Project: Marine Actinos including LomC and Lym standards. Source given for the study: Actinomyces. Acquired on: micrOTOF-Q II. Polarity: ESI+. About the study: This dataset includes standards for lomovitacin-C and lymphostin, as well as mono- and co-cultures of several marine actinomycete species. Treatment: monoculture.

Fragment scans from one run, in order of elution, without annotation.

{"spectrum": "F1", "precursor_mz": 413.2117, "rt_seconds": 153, "mzs": [177.086,227.070,247.102,261.126,305.137,337.166,340.151,351.190,381.178,383.204,413.210], "intensities": [7,4,5,4,5,8,4,7,12,10,100]}

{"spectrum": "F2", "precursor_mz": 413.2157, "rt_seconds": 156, "mzs": [165.120,177.081,233.064,251.091,307.139,349.154,369.193,381.184,383.191,413.214], "intensities": [4,4,4,4,4,4,5,11,5,100]}

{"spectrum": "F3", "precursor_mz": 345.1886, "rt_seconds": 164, "mzs": [99.048,123.064,134.037,151.075,163.073,164.073,165.096,177.091,178.094,195.102,207.095,209.117,210.121,218.053,238.137,239.126,240.148,240.243,246.921,253.136,271.051,285.164,343.240], "intensities": [1,2,1,1,100,9,3,34,2,1,3,14,2,3,2,10,1,2,2,3,3,3,1]}

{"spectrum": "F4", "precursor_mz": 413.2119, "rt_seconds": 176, "mzs": [151.079,163.088,172.160,177.092,190.076,195.133,207.105,240.063,241.094,259.113,290.090,327.115,339.159,341.248,349.166,351.186,369.201,381.188,383.213,385.225,411.149,411.237,413.212], "intensities": [3,6,3,6,3,3,6,3,5,3,3,3,4,5,4,4,3,13,4,4,3,3,100]}

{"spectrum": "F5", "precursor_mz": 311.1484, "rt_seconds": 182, "mzs": [163.076,165.086,167.047,177.090,185.069,195.101,209.113,263.081,267.134,291.095,311.148], "intensities": [7,13,3,10,4,4,8,6,5,3,100]}

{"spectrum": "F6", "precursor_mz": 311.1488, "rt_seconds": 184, "mzs": [96.087,163.074,165.084,177.092,195.057,207.099,209.107,225.111,239.115,241.070,263.086,264.083,275.200,311.149], "intensities": [3,7,11,7,5,4,5,5,3,3,4,3,4,100]}

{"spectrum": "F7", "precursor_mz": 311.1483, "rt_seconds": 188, "mzs": [105.065,116.058,144.003,163.072,165.091,177.092,207.097,213.076,225.106,277.213,311.150], "intensities": [6,5,7,6,38,13,9,6,5,9,100]}

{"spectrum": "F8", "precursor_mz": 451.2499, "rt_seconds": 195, "mzs": [123.073,163.068,165.091,177.090,178.091,179.107,191.099,193.120,207.101,208.103,209.131,223.135,237.105,253.142,254.146,283.152,284.158,329.194,330.198], "intensities": [1,1,1,100,11,1,2,3,36,4,1,3,2,14,3,17,2,5,1]}

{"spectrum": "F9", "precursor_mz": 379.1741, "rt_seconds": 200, "mzs": [100.043,102.097,163.071,177.090,178.094,201.129,207.096,239.156,270.101,271.246,293.138,319.244,330.115,333.161,377.221,379.175], "intensities": [5,8,8,12,4,4,4,6,5,7,11,10,5,6,7,100]}

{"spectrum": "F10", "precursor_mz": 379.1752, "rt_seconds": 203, "mzs": [95.091,100.038,102.088,109.114,112.046,163.070,177.090,201.121,203.138,207.069,239.106,243.107,270.234,283.145,284.210,305.197,331.213,376.267,377.223,379.177], "intensities": [24,7,7,5,5,6,15,7,8,5,6,14,7,9,6,5,6,6,6,100]}

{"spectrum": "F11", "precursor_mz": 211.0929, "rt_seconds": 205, "mzs": [115.067,154.076,166.066,167.065,169.075,170.082,185.078,192.075,193.077,194.078,195.078,209.078,211.089], "intensities": [4,6,5,16,63,12,7,6,100,14,9,4,68]}

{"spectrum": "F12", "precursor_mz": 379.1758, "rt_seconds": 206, "mzs": [102.091,131.076,133.093,163.076,166.089,177.088,201.127,225.110,227.163,239.123,243.102,260.120,261.069,270.255,271.250,285.169,286.166,305.222,319.180,323.140,377.217,379.176], "intensities": [11,7,5,4,3,6,9,4,6,6,4,4,4,3,5,4,4,3,4,5,8,100]}

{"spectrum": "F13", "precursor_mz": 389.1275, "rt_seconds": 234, "mzs": [95.090,102.098,105.075,107.084,109.089,151.072,163.072,177.088,178.086,185.117,197.038,201.129,207.099,209.111,215.070,270.243,271.155,273.100,273.290,276.216,283.158,293.118,306.206,319.248,329.189,347.214,387.254], "intensities": [9,7,7,6,7,7,16,100,6,6,8,5,30,7,6,14,12,8,8,8,12,5,5,8,6,6,8]}

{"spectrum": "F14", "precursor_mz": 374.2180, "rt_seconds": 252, "mzs": [99.079,102.090,113.067,117.062,143.003,145.087,179.028,185.126,201.136,207.104,240.195,253.143,254.144,256.177,259.086,271.155,272.159,280.270,291.198,304.088,308.259,309.263,319.236,320.249,327.117,339.177,340.189,368.253], "intensities": [27,15,6,5,6,4,5,4,5,5,8,89,14,6,4,100,15,10,6,5,9,5,8,6,5,18,7,5]}

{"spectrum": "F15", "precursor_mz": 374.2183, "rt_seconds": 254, "mzs": [99.081,100.040,102.094,117.063,124.991,137.081,161.021,163.072,165.094,177.097,179.021,207.085,229.928,240.209,241.210,253.147,254.155,255.147,271.154,272.157,308.260,309.048,309.261,319.231,325.118,339.177,343.063,371.264], "intensities": [14,13,9,4,7,4,5,6,6,8,11,4,5,7,5,88,15,5,100,16,14,7,11,9,6,20,7,8]}

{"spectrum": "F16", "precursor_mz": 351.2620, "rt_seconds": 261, "mzs": [100.040,102.093,107.090,112.038,138.097,140.067,154.093,168.093,177.089,178.093,187.107,188.100,201.130,207.101,208.104,223.130,227.105,253.142,254.148,283.154,284.159,284.255,294.120,298.282,299.283,305.223,319.247,349.189], "intensities": [3,5,2,2,2,2,5,4,100,8,3,3,8,48,4,12,2,23,3,21,3,4,2,8,2,6,3,2]}

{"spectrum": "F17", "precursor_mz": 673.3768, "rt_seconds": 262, "mzs": [163.083,177.090,178.091,191.096,207.098,208.109,242.085,249.070,253.139,271.152,283.158,284.169,313.247,314.265,315.301,316.293,317.091,317.290,319.205,324.102,329.317,362.087,379.175,380.184,395.153,401.153,413.150,670.892], "intensities": [3,100,13,3,52,10,4,4,11,4,30,5,3,5,5,6,3,3,8,4,3,3,24,11,4,14,6,4]}

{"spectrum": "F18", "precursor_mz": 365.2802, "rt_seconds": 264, "mzs": [95.086,100.036,102.092,109.097,112.037,123.111,126.060,137.113,138.096,143.004,154.089,165.100,168.099,177.090,178.087,201.124,202.135,207.102,223.134,253.139,254.147,279.121,283.148,312.290,313.297,319.239,320.233,363.218], "intensities": [11,29,86,8,36,8,8,16,18,9,12,26,9,26,8,100,12,12,8,24,9,15,19,17,12,75,12,34]}

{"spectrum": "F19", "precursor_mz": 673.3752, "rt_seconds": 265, "mzs": [102.093,161.018,163.067,177.090,178.092,207.102,208.099,223.140,241.080,247.079,253.148,271.150,283.153,284.157,287.278,315.305,316.306,317.158,319.184,327.106,329.183,365.150,379.170,380.177,401.166,402.159,413.146,480.239], "intensities": [3,4,7,100,9,51,5,3,4,3,15,5,32,6,4,4,5,3,3,3,3,9,19,4,6,3,5,3]}

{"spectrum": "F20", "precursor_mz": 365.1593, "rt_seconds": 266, "mzs": [100.039,101.037,102.090,112.041,119.114,122.096,137.116,138.096,154.084,165.107,166.116,168.110,177.090,184.119,201.125,202.127,207.098,223.135,253.142,279.123,283.146,312.290,313.288,319.238,320.094,320.242,363.210,365.158], "intensities": [17,7,100,14,6,7,6,8,11,11,8,9,36,8,80,14,19,10,15,10,15,20,14,56,6,9,37,100]}

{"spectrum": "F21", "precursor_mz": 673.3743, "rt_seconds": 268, "mzs": [102.095,123.074,177.090,178.091,207.101,208.106,253.143,254.139,254.256,255.233,269.158,283.157,284.152,314.259,315.307,316.296,318.296,319.203,327.118,329.203,367.190,379.174,380.184,381.170,395.146,401.169,413.142,501.232], "intensities": [3,3,100,14,63,9,8,3,4,3,2,21,12,4,4,9,3,3,5,3,3,33,9,3,3,7,10,3]}

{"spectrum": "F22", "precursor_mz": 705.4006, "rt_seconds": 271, "mzs": [163.074,177.090,178.092,207.101,208.103,253.142,254.146,283.153,284.155,329.193,379.174], "intensities": [1,100,9,62,7,9,1,29,5,3,2]}

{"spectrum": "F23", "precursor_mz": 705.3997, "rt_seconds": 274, "mzs": [163.068,177.090,178.092,201.128,207.101,208.103,239.128,253.140,283.153,284.152,301.150,329.191,349.172,379.172,380.177,413.160], "intensities": [2,100,8,1,73,7,1,14,48,7,1,5,1,6,1,2]}

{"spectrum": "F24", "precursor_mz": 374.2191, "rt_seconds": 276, "mzs": [99.081,100.042,102.091,113.135,117.063,137.096,138.144,173.037,179.020,185.119,201.129,211.207,223.064,241.067,253.145,254.145,259.075,268.268,269.268,270.276,271.156,272.156,309.115,320.244,327.103,339.181,345.127,371.274], "intensities": [19,4,6,3,2,4,3,2,7,3,3,3,4,3,49,9,3,100,23,5,66,13,4,4,3,13,8,3]}

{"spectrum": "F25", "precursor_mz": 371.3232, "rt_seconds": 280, "mzs": [95.086,99.083,100.038,102.090,121.104,138.092,157.099,177.089,178.088,201.126,207.098,208.107,211.209,233.074,253.146,254.138,256.946,268.265,269.271,270.267,271.156,272.164,283.156,319.235,322.289,339.185,340.202,369.152], "intensities": [2,4,4,7,1,2,2,13,4,4,7,2,2,2,18,4,2,100,18,3,20,2,3,3,2,3,1,2]}

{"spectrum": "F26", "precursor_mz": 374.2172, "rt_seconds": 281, "mzs": [87.043,95.088,99.081,102.092,109.095,117.058,121.109,124.990,135.119,143.001,161.015,177.092,179.023,201.122,223.070,247.062,253.145,254.144,259.079,268.264,269.268,270.277,271.154,272.156,319.237,327.105,339.178,345.122], "intensities": [2,3,8,5,3,2,2,3,2,2,4,2,11,4,3,2,30,7,2,100,28,2,57,7,3,7,9,3]}

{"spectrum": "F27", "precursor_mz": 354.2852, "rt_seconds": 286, "mzs": [87.044,91.055,93.068,97.067,99.079,100.084,109.060,109.103,111.061,117.061,119.080,121.104,125.090,169.106,179.030,253.144,254.153,271.155,272.152,275.115,339.183], "intensities": [2,3,2,4,42,2,3,4,1,4,2,2,1,1,1,96,6,100,7,1,10]}

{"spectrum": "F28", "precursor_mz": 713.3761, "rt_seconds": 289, "mzs": [97.073,99.084,189.070,253.148,254.150,271.156,272.162,283.155,300.255,305.224,319.237,339.181,340.197,341.218,355.172,355.278,356.281,357.151,358.150,379.172,380.173,395.122,401.159,402.153,411.306,530.589,710.459,711.400], "intensities": [5,5,3,38,7,100,12,6,4,4,3,16,4,4,4,9,6,12,6,18,4,3,15,4,6,4,5,4]}

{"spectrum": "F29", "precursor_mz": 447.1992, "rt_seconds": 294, "mzs": [119.084,137.093,157.097,161.126,177.088,201.157,237.120,253.145,254.156,269.148,293.131,294.118,303.184,313.225,339.176,361.165,367.299,381.295,419.195,437.193,445.306,447.200], "intensities": [4,2,2,2,3,2,2,18,4,2,7,2,2,3,4,5,3,4,5,2,12,100]}

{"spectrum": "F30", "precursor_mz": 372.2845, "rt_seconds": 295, "mzs": [88.073,93.070,95.082,100.042,102.092,109.098,122.094,130.056,137.112,138.094,140.075,154.087,155.102,183.113,201.127,202.125,253.143,255.093,268.275,269.272,271.160,282.148,283.134,295.232,319.235,320.238,326.304,327.316], "intensities": [9,11,9,39,100,7,11,9,14,11,12,12,8,7,69,16,20,7,25,10,14,7,23,9,50,14,22,12]}

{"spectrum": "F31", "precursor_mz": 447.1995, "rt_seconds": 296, "mzs": [107.090,119.090,127.082,133.095,149.038,177.088,185.120,189.155,199.152,207.112,211.154,253.146,254.154,255.143,255.235,293.134,339.178,361.170,362.157,367.080,405.154,419.193,421.135,423.170,427.218,437.190,445.307,447.200], "intensities": [2,1,2,2,2,2,3,2,2,3,2,14,4,2,2,5,4,6,2,3,2,3,3,2,3,2,16,100]}

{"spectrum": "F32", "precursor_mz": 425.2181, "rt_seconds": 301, "mzs": [95.087,99.085,109.067,110.068,127.077,139.112,157.107,177.093,178.096,185.117,186.123,226.146,253.147,254.147,293.188,320.290,322.159,339.182,381.211], "intensities": [4,17,22,6,15,4,4,3,3,29,7,5,100,15,4,6,3,5,3]}

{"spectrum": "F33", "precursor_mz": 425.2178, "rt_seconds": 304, "mzs": [93.073,99.077,109.066,124.043,127.077,136.935,177.091,185.118,186.123,190.966,209.111,253.145,254.145,255.150,320.303,321.180,321.295,339.183,399.224,401.156,417.219,419.177], "intensities": [4,32,35,8,21,4,3,43,9,4,5,100,28,5,12,7,3,7,5,5,3,8]}

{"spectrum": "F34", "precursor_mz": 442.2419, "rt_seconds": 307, "mzs": [99.079,109.062,121.100,124.984,127.075,135.121,158.027,173.072,177.086,185.119,186.123,191.084,253.144,254.150,255.150,269.070,283.181,297.101,321.172,339.177,340.188,395.134,404.319,413.151], "intensities": [3,18,3,3,15,2,3,3,4,18,4,3,100,25,4,4,3,3,5,15,9,2,2,5]}

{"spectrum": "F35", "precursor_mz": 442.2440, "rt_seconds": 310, "mzs": [93.071,99.080,102.098,109.062,110.071,127.076,128.074,172.117,177.113,179.016,179.105,185.117,186.114,201.130,207.094,253.144,254.146,255.172,283.188,287.089,293.190,312.296,339.173,340.185,369.201,395.131,427.301], "intensities": [7,11,4,29,7,26,7,5,4,7,3,77,9,4,5,100,9,5,4,6,4,4,14,7,4,5,3]}

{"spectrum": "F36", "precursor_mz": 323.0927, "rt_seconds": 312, "mzs": [98.987,121.040,123.122,183.082,193.062,202.088,210.071,211.097,221.097,223.107,224.083,225.090,226.052,231.081,233.080,234.066,239.112,251.100,253.073,266.059,267.101,268.110,269.112,277.088,294.060,295.093,296.099,323.096], "intensities": [7,5,7,7,6,6,16,9,29,7,8,12,7,9,9,8,25,8,5,9,100,24,8,22,12,79,32,68]}

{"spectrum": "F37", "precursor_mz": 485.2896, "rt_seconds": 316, "mzs": [98.981,163.075,177.092,178.086,193.099,207.103,208.096,209.125,215.164,223.129,237.110,239.128,253.145,254.141,269.136,283.149,301.157,313.276,314.278,315.189,315.284,329.198,365.131,401.178,419.172,420.181,437.186,445.237], "intensities": [7,9,100,14,8,93,13,16,7,15,11,29,34,7,9,64,9,78,35,10,7,8,7,10,49,7,65,8]}

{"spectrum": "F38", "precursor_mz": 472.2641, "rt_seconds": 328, "mzs": [121.063,133.090,147.115,185.131,240.130,249.133,275.173,300.292,301.153,328.291,337.261,353.321,361.181,363.179,367.247,381.198,382.217,383.219,400.227,401.181,403.190,404.221,407.195,423.222,451.242,457.324,469.316,469.786], "intensities": [62,53,24,45,24,39,26,51,52,100,25,30,51,30,54,88,29,26,46,33,29,27,39,55,33,26,54,30]}

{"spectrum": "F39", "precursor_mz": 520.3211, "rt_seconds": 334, "mzs": [130.062,146.099,163.076,177.092,201.141,207.100,223.135,242.098,247.207,253.146,269.135,283.153,291.231,301.138,351.201,377.237,385.196,407.205,415.159,431.260,451.221,454.150,463.205,472.181,516.828,517.374,518.377,520.317], "intensities": [3,3,3,22,4,22,3,2,5,6,4,16,2,3,3,4,3,4,7,4,6,4,2,4,2,100,38,10]}

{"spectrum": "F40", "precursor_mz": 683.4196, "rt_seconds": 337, "mzs": [120.968,124.090,133.085,144.077,147.099,177.116,207.095,232.139,253.142,254.152,283.151,284.151,291.226,343.224,345.217,346.219,359.225,361.168,362.161,363.215,389.158,393.186,538.483,539.494,617.365,680.456,681.417,683.418], "intensities": [4,5,9,5,4,6,9,4,7,4,10,5,7,6,12,4,6,36,15,8,4,6,12,10,4,4,5,100]}

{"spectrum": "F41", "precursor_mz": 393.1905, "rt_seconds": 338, "mzs": [131.079,147.116,159.108,177.090,178.089,196.094,201.115,207.102,208.101,223.137,227.030,253.142,283.153,285.163,333.137,352.066,356.846,393.188], "intensities": [2,2,2,22,4,2,3,6,3,1,2,2,3,6,2,2,2,100]}

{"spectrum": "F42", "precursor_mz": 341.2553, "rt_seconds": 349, "mzs": [91.057,106.083,107.062,171.004,221.193,240.237,257.154,260.243,275.141,280.267,301.139,302.141,307.230], "intensities": [36,20,19,13,13,21,17,13,14,21,100,26,14]}

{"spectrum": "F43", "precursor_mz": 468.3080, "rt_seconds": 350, "mzs": [89.053,98.985,109.108,133.088,138.123,147.071,179.111,233.181,251.076,260.134,283.151,284.186,296.193,301.145,319.232,347.271,377.339,385.281,397.257,413.308,429.333,445.251,451.361,452.352,464.334,465.280,465.804,466.245], "intensities": [15,26,16,26,14,23,15,14,24,21,25,21,25,26,27,15,15,32,27,14,24,15,18,15,18,100,55,55]}

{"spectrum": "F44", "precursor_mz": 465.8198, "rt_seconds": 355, "mzs": [117.094,121.100,133.086,161.103,177.099,186.096,197.140,201.118,253.143,283.181,288.132,289.155,304.745,333.202,375.237,377.211,395.248,399.260,401.205,415.271,419.192,421.229,437.231,445.361,463.304,464.307], "intensities": [7,5,10,4,7,4,4,3,6,5,4,9,4,3,3,8,5,5,4,4,3,5,3,5,100,40]}

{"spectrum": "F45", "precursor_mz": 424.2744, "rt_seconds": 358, "mzs": [95.084,113.128,133.088,177.090,178.094,208.101,227.104,241.156,252.156,283.154,289.208,312.235,313.188,324.326,325.327,334.172,365.203,370.813,385.171,419.202,421.284,422.245], "intensities": [7,10,8,11,6,6,7,7,7,8,5,6,7,100,12,8,10,7,10,6,9,6]}

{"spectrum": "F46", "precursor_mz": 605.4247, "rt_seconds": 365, "mzs": [177.087,605.423], "intensities": [1,100]}

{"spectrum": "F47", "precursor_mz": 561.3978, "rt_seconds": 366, "mzs": [133.085,505.300,561.397], "intensities": [1,1,100]}

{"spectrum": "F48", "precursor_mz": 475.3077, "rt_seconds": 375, "mzs": [133.089,135.097,153.083,177.100,191.184,233.071,239.161,249.187,289.148,333.200,377.210,378.213,385.261,413.370,419.215,429.285,437.228,457.324,472.299,472.803,473.331,473.781,475.305], "intensities": [1,1,1,1,2,1,1,1,1,1,1,1,1,1,1,1,1,1,1,2,5,1,100]}

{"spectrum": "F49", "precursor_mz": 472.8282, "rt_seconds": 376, "mzs": [120.088,123.117,133.082,149.144,165.091,177.123,191.174,205.124,209.192,269.143,274.198,289.167,307.084,333.195,377.211,395.349,399.263,406.753,413.363,414.368,417.230,427.320,443.327,453.307,470.260], "intensities": [20,22,48,27,28,33,28,24,31,28,20,28,28,66,32,26,37,38,100,42,45,27,23,22,27]}

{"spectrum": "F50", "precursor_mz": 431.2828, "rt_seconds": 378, "mzs": [89.063,95.083,105.072,119.084,159.129,161.060,174.139,187.141,199.145,213.164,238.187,259.244,269.227,273.253,277.107,311.297,312.303,317.121,318.204,395.371,396.369,411.359,413.376,414.377,428.271,428.773,429.307,431.282], "intensities": [3,3,3,6,4,3,2,3,3,5,2,3,3,2,2,16,4,3,4,4,2,4,17,4,18,6,12,100]}

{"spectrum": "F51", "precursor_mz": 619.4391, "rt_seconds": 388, "mzs": [167.993,177.094,207.101,245.935,269.941,287.952,289.934,293.135,331.964,332.933,333.950,352.951,353.966,393.975,415.974,457.981,476.001,477.994,490.560,503.322,540.005,548.341,548.862,558.020,599.305,615.417,617.409,619.440], "intensities": [1,1,1,1,1,1,1,1,1,1,1,1,1,1,1,1,1,1,1,1,4,1,1,2,1,1,2,100]}
